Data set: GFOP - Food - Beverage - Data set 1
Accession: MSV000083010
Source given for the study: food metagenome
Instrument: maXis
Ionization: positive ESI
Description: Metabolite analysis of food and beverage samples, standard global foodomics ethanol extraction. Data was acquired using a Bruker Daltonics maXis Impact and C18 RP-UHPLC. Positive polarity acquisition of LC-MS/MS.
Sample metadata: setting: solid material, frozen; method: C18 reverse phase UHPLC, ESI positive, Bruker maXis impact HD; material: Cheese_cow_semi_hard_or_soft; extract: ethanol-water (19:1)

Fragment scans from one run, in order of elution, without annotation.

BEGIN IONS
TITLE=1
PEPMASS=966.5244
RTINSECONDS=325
120.083 21
136.078 29
150.061 21
199.112 21
212.105 18
217.136 39
226.123 46
227.105 75
235.148 47
245.133 42
249.131 27
263.143 45
296.201 20
326.176 56
337.230 35
340.167 93
342.186 20
360.197 28
365.224 42
409.250 22
425.258 21
453.253 41
454.248 22
455.270 30
475.230 100
476.234 22
540.273 20
583.332 61
584.338 22
609.352 29
610.354 21
638.364 24
710.043 19
867.976 21
868.486 19
871.485 30
END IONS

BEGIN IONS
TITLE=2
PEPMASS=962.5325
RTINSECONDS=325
136.078 24
150.060 23
197.132 28
199.111 24
217.139 33
226.122 46
227.106 86
235.147 34
245.132 33
249.130 36
263.143 29
296.201 30
312.172 21
326.176 66
340.168 97
342.187 35
360.198 23
365.224 38
409.250 18
425.259 17
453.254 48
455.272 32
475.230 100
476.232 26
507.270 18
583.335 85
584.336 31
609.350 28
638.361 46
809.435 20
834.486 22
867.977 33
868.478 22
871.488 27
908.502 21
933.550 27
END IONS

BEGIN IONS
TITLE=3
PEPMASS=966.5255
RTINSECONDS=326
70.067 23
120.082 25
136.078 43
197.129 20
199.111 39
217.138 50
226.121 49
227.105 83
235.147 45
245.132 46
249.131 26
251.154 25
263.143 39
296.201 20
326.177 54
337.227 32
340.167 100
341.172 23
342.186 27
360.200 35
364.241 24
365.225 41
425.254 21
453.255 42
454.249 18
455.270 29
475.230 84
476.233 25
507.269 22
540.276 19
583.331 50
584.337 23
609.349 31
638.362 25
710.048 21
871.483 28
END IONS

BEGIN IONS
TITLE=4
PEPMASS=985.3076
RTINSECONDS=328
136.078 14
150.061 18
197.131 13
199.110 20
213.162 18
226.122 22
227.106 67
249.131 26
296.201 15
312.171 13
326.177 44
337.229 13
340.167 54
342.186 28
365.225 18
376.230 18
409.251 13
425.258 13
453.253 35
455.272 31
475.230 100
476.233 25
583.333 93
584.337 32
609.351 16
620.352 26
638.361 35
639.366 15
809.432 16
834.487 17
864.474 13
908.502 21
924.521 22
925.019 20
925.523 13
933.557 25
END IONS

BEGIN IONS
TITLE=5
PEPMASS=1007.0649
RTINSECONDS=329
150.061 18
197.131 16
199.109 21
201.126 34
226.122 20
227.106 65
249.131 23
296.202 15
300.196 55
326.176 41
340.166 45
342.186 22
365.225 17
409.247 13
425.258 14
427.276 13
453.253 35
455.273 27
463.263 21
472.303 13
475.230 100
476.235 25
537.310 16
583.334 93
584.337 33
609.350 17
638.362 36
707.387 14
809.432 16
834.486 15
908.501 20
909.506 14
933.556 22
968.037 19
968.537 20
969.039 13
END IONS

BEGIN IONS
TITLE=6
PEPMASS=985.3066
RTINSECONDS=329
136.078 15
150.061 19
197.130 13
199.111 19
213.163 23
226.122 17
227.106 75
249.130 21
281.128 14
296.202 17
326.177 40
337.227 16
340.166 55
342.184 22
365.223 20
376.231 16
409.251 12
427.277 12
453.253 37
455.272 28
475.230 100
476.231 24
537.315 13
583.332 96
584.343 24
609.347 14
610.355 13
620.354 19
638.363 34
639.362 13
809.436 20
834.486 13
908.502 17
924.518 17
925.023 21
933.555 19
END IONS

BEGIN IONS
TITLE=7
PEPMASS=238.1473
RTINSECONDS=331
91.057 3
109.067 11
109.100 3
110.073 4
119.087 8
136.114 32
137.094 3
148.077 20
149.087 5
150.131 7
178.126 100
179.127 7
238.145 8
END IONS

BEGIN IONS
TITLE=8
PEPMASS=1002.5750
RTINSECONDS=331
136.077 17
169.135 15
197.131 15
199.110 15
201.126 32
226.121 16
227.106 57
231.174 22
296.200 15
300.195 57
326.178 46
340.166 49
342.189 22
365.224 16
409.251 14
453.252 36
455.273 32
457.273 87
458.278 22
463.265 25
475.230 23
537.313 15
583.333 100
584.339 45
585.334 16
609.352 20
620.354 14
638.357 36
707.387 18
809.431 22
834.490 14
908.501 27
933.558 25
968.038 21
968.540 28
969.036 15
END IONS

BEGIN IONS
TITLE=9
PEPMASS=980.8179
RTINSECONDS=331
86.097 20
136.078 33
169.135 19
197.132 23
199.111 24
213.162 25
217.138 17
226.121 23
227.105 90
231.174 19
245.132 16
296.203 24
326.179 65
340.167 60
341.170 19
342.188 33
365.225 26
376.229 16
427.275 21
453.253 38
454.253 18
455.274 44
457.274 84
458.277 21
583.333 100
584.340 39
609.350 24
620.355 29
638.360 42
639.363 21
809.422 20
908.504 18
909.510 19
924.519 22
925.021 18
933.558 24
END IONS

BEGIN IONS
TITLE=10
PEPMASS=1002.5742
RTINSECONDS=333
120.083 31
136.077 32
169.135 22
173.132 18
197.133 18
201.126 35
217.140 18
226.120 24
227.106 85
231.175 19
245.131 28
296.200 30
300.195 67
308.203 21
326.177 75
340.168 59
342.188 24
395.270 19
453.252 41
455.273 46
457.275 95
458.279 32
463.261 24
475.230 18
583.331 100
584.336 35
585.338 19
609.344 24
638.358 31
707.386 19
809.430 25
810.432 19
908.501 21
933.560 18
934.561 20
968.533 24
END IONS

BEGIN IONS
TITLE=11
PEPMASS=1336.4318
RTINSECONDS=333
199.111 7
227.106 34
231.173 8
300.197 11
308.199 8
326.178 39
327.180 8
340.167 15
342.187 12
395.273 7
409.252 12
455.271 16
457.272 100
458.276 23
463.264 8
475.229 19
555.338 8
583.332 74
584.336 22
585.340 14
638.361 30
639.359 9
707.390 13
864.480 7
908.501 9
933.555 9
968.032 10
968.541 10
969.041 7
1032.627 28
1033.627 19
1039.598 35
1040.603 23
1041.605 9
1057.555 11
1071.603 9
END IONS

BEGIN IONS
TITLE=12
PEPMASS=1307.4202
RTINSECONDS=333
226.123 12
227.106 44
231.173 10
245.134 9
296.201 17
308.201 9
326.176 42
327.181 12
340.164 21
342.185 10
365.219 9
395.269 10
409.249 10
453.254 13
455.273 19
457.275 100
458.277 24
475.230 14
583.333 71
584.336 23
585.340 16
620.357 20
638.361 34
639.364 13
640.374 9
809.426 9
908.509 11
924.524 12
925.027 11
933.556 14
984.572 13
1032.619 30
1033.622 18
1039.601 36
1040.611 24
1041.599 11
END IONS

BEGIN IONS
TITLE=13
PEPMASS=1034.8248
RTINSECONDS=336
136.077 12
150.059 20
197.132 22
199.110 11
217.137 12
227.106 53
245.131 14
249.132 16
296.199 16
326.177 28
340.169 28
342.187 18
365.225 18
383.235 46
384.239 12
395.272 16
409.255 13
411.231 100
412.231 24
453.251 16
455.270 19
475.229 69
476.232 26
537.314 13
574.297 56
575.297 18
583.335 63
584.337 23
609.350 18
638.359 24
776.438 12
908.507 14
909.505 12
933.559 11
1020.570 12
1032.630 33
END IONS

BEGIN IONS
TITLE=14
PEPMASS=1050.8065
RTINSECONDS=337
86.098 22
104.055 11
110.074 11
120.083 54
121.087 11
136.078 40
169.137 31
181.100 12
183.152 17
187.147 100
188.150 12
197.132 26
211.148 21
215.143 42
216.146 11
217.137 14
226.122 17
231.173 29
258.113 15
278.155 18
292.136 13
296.165 14
310.214 15
324.235 13
354.220 14
395.233 21
411.235 19
421.178 11
441.309 19
475.234 12
526.279 15
583.332 11
615.882 12
672.423 12
730.968 20
731.469 14
END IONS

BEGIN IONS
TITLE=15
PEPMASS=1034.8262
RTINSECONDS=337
136.078 23
169.138 11
197.133 13
226.122 18
227.107 51
245.125 12
326.175 30
337.228 13
340.166 22
342.187 15
365.226 16
383.233 37
395.268 14
409.251 12
411.230 100
412.226 11
453.252 17
454.249 12
455.270 25
472.297 13
475.229 64
476.232 18
477.240 12
574.298 44
575.303 15
583.332 60
584.336 26
609.354 20
638.363 25
639.359 13
818.427 14
819.435 12
908.497 18
933.556 17
977.609 13
1032.630 26
END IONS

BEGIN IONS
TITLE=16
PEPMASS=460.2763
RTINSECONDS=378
103.055 4
107.086 12
119.087 100
120.090 15
129.057 10
133.070 4
135.082 57
147.068 6
281.151 4
END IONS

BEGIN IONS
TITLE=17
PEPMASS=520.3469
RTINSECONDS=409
86.098 6
104.109 16
105.113 3
125.001 9
184.075 100
185.082 6
258.116 3
337.274 5
502.333 7
520.348 30
END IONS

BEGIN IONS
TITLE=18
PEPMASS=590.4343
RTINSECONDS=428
85.103 2
87.044 3
89.061 29
121.067 2
127.151 2
131.074 4
133.087 100
134.091 8
147.083 13
149.099 7
175.098 5
177.114 41
178.112 3
191.109 4
193.121 2
209.121 14
221.140 3
247.207 4
253.147 5
255.169 3
273.224 11
274.229 3
284.171 5
297.169 4
303.164 2
306.180 2
317.252 3
333.173 2
335.262 8
377.198 3
467.345 3
573.410 2
END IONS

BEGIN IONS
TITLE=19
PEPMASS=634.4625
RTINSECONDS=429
89.061 61
127.152 13
133.087 100
147.081 19
173.099 10
177.113 47
209.121 45
221.147 12
273.223 20
335.266 17
END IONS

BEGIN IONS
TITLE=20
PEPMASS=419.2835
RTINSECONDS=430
120.083 26
166.089 23
417.266 10
419.285 100
END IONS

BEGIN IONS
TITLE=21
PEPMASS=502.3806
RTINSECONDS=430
89.063 44
133.087 100
209.119 83
335.264 46
END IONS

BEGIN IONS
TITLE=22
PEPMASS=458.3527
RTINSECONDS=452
71.085 10
89.061 38
111.042 18
119.088 10
121.066 100
127.036 13
133.088 68
135.085 11
142.061 16
147.082 15
149.096 13
156.077 38
163.113 40
165.094 65
186.088 35
199.099 22
209.122 39
215.091 11
243.124 10
247.207 81
248.213 15
291.234 81
315.184 89
337.167 10
378.209 12
441.331 13
442.336 10
END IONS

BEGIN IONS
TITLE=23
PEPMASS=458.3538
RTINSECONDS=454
71.088 7
89.057 10
121.066 100
122.070 10
127.039 9
133.089 38
135.083 11
147.085 15
156.074 15
163.115 16
165.093 42
171.067 7
186.089 24
199.095 13
209.116 27
215.093 11
227.129 7
247.208 94
248.212 20
271.155 10
291.239 45
292.238 15
315.184 58
316.187 12
337.167 22
377.205 8
378.210 11
441.320 12
442.331 9
END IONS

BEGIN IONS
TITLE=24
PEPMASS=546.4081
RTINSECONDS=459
71.088 5
85.103 9
89.061 32
121.066 43
122.069 4
133.087 73
134.092 6
135.082 4
147.082 17
149.098 8
163.113 5
165.093 39
166.096 4
177.114 33
191.110 4
209.120 17
221.142 6
247.209 100
248.212 22
253.147 3
271.156 3
273.224 6
284.168 4
291.236 97
292.239 21
306.182 9
315.184 5
328.195 6
335.263 12
359.211 5
403.238 35
404.243 8
465.252 9
529.381 30
530.384 10
546.408 7
END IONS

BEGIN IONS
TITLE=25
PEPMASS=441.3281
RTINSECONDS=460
71.088 4
85.103 10
89.061 27
90.065 3
91.057 4
93.071 6
105.072 3
107.052 3
119.052 3
119.088 4
121.067 100
122.070 9
132.095 6
133.088 32
135.082 8
147.083 22
149.098 11
149.135 4
163.113 5
163.150 3
165.093 46
166.096 5
177.126 8
191.145 3
209.120 11
240.141 12
247.209 86
248.212 21
249.146 7
251.086 4
262.154 10
291.237 29
292.239 7
315.185 16
316.192 3
353.132 6
END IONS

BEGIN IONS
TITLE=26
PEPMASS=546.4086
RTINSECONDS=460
71.087 3
85.103 7
89.061 31
121.066 40
122.070 4
133.088 69
134.092 5
135.082 5
147.082 19
149.098 7
163.114 6
165.093 38
166.096 5
177.115 29
178.118 3
191.109 3
209.121 19
210.124 3
221.143 6
247.209 100
248.213 19
253.148 3
273.225 5
284.168 6
291.236 89
292.240 18
306.182 7
315.185 6
335.263 8
359.212 6
403.239 34
404.243 7
465.251 5
529.381 28
530.384 9
546.411 6
END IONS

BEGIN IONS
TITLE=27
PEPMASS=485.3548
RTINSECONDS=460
71.088 5
85.103 8
89.061 32
91.055 5
93.071 6
105.046 3
107.052 2
119.088 4
121.067 83
122.070 9
132.098 3
133.088 39
134.090 3
135.082 8
135.117 3
147.082 26
148.086 3
149.098 9
149.135 3
163.113 8
165.093 39
166.098 5
177.116 10
191.145 3
209.120 12
247.209 100
248.213 18
262.154 24
263.157 3
271.158 3
284.169 13
291.236 46
292.239 10
315.186 4
359.211 10
397.161 4
END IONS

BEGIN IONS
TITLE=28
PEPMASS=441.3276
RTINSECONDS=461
71.087 4
85.103 8
89.061 22
91.056 5
93.071 8
103.054 3
105.046 3
118.079 2
119.050 4
119.088 5
121.066 100
122.070 10
132.095 3
133.087 27
134.091 2
135.083 9
135.119 3
147.082 22
148.085 3
149.098 7
163.114 9
165.093 41
166.098 6
177.117 5
209.119 9
240.141 8
247.209 73
248.212 16
249.147 4
262.155 7
271.159 3
291.235 25
292.240 6
315.184 13
316.189 3
353.132 6
END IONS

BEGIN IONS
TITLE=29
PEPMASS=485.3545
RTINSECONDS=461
71.087 4
85.103 7
89.061 33
91.055 2
93.071 5
105.046 3
105.071 2
119.051 4
119.088 4
121.066 85
122.070 7
132.102 5
133.087 40
134.092 2
135.083 12
135.120 3
147.083 26
148.086 2
149.098 9
149.133 3
163.114 14
165.093 39
166.096 6
177.117 8
209.120 10
247.209 100
248.212 20
262.155 24
271.157 4
284.168 7
291.237 42
292.240 9
315.185 5
359.210 10
360.216 2
397.160 5
END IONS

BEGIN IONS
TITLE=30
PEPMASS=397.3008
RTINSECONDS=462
71.088 4
85.103 7
89.062 13
91.055 5
93.072 9
94.075 1
95.051 3
103.055 4
105.047 5
105.072 2
118.079 3
119.051 3
119.087 4
121.067 100
122.069 7
132.095 2
133.087 12
135.082 6
135.118 2
147.082 15
148.085 2
149.098 4
159.120 1
163.113 4
165.093 30
166.097 4
177.131 3
183.103 2
207.140 1
209.119 6
227.132 4
247.209 29
248.213 4
271.158 12
272.159 1
291.237 5
END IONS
